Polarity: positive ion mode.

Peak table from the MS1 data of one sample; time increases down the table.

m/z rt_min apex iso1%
281.049 0.12 3.7e1 -
159.964 0.12 3.4e1 -
378.830 0.12 3.1e1 -
385.829 0.16 4.8e1 -
343.808 0.16 3.3e1 -
297.072 0.17 6.6e1 -
130.964 0.17 6.5e1 -
147.939 0.21 8.1e1 -
117.959 0.23 9.1e1 -
159.966 0.24 4.3e1 -
298.858 0.25 3.8e1 -
188.975 0.25 3.1e1 -
100.960 0.25 3.1e1 -
384.827 0.27 6.4e1 -
144.959 0.27 4.3e1 -
146.954 0.27 3.5e1 -
378.830 0.27 3.2e1 -
381.832 0.28 3.9e1 -
388.830 0.28 3.2e1 -
382.832 0.29 6.4e1 -
385.834 0.29 4.9e1 -
380.832 0.30 6.2e1 -
142.956 0.30 3.1e1 -
300.857 0.32 3.2e1 -
339.806 0.33 3.1e1 -
147.939 0.36 8.2e1 -
386.830 0.36 4.2e1 -
185.983 0.37 4.6e1 -
385.828 0.37 4.5e1 -
144.961 0.38 4.1e1 -
379.835 0.38 3.3e1 -
182.963 0.39 1.0e2 -
281.041 0.39 5.1e1 -
161.967 0.39 3.7e1 -
388.831 0.39 3.1e1 -
142.987 0.40 8.9e1 -
140.948 0.40 5.3e1 -
118.955 0.40 3.0e1 -
159.963 0.41 4.1e1 -
188.970 0.41 3.5e1 -
385.834 0.44 4.3e1 -
142.957 0.44 3.7e1 -
149.931 0.45 5.9e1 -
177.050 0.45 4.4e1 -
388.839 0.48 3.5e1 -
161.968 0.52 3.4e1 -
378.830 0.52 3.9e1 -
139.960 0.52 3.0e1 -
382.828 0.53 5.7e1 -
381.832 0.53 3.8e1 -
385.825 0.53 3.7e1 -
384.833 0.55 6.3e1 -
183.960 0.56 3.4e1 -
116.951 0.57 5.4e1 -
177.053 0.57 3.5e1 -
341.809 0.58 3.3e1 -
378.837 0.58 3.3e1 -
185.984 0.59 3.5e1 -
144.959 0.60 4.7e1 -
161.969 0.60 3.1e1 -
297.075 0.61 7.4e1 -
188.974 0.61 3.1e1 -
300.855 0.61 3.1e1 -
339.806 0.61 3.0e1 -
343.804 0.63 3.3e1 -
100.958 0.63 3.3e1 -
114.956 0.64 1.1e2 -
142.990 0.64 8.2e1 -
161.965 0.64 4.3e1 -
378.833 0.64 3.6e1 -
223.057 0.64 3.5e1 -
138.971 0.66 4.1e1 -
188.915 0.69 4.9e1 -
429.838 0.70 1.0e2 -
413.859 0.70 6.1e1 -
314.910 0.71 1.0e2 -
255.934 0.71 7.5e1 -
286.918 0.71 3.9e1 -
402.887 0.72 8.3e1 -
562.806 0.72 8.2e1 -
746.762 0.72 7.2e1 -
384.912 0.72 6.9e1 -
284.914 0.72 6.1e1 -
130.016 0.72 4.8e1 -
268.940 0.72 4.0e1 -
581.303 0.72 3.7e1 -
201.969 0.73 1.2e2 -
530.848 0.73 9.8e1 -
313.913 0.73 9.1e1 -
644.813 0.73 8.3e1 -
402.878 0.73 8.2e1 -
170.066 0.73 7.5e1 -
763.745 0.73 6.1e1 -
284.920 0.73 5.8e1 -
759.758 0.73 5.7e1 -
742.750 0.73 5.2e1 -
707.765 0.73 4.7e1 -
689.281 0.73 4.5e1 -
601.807 0.73 4.2e1 -
113.011 0.73 4.0e1 -
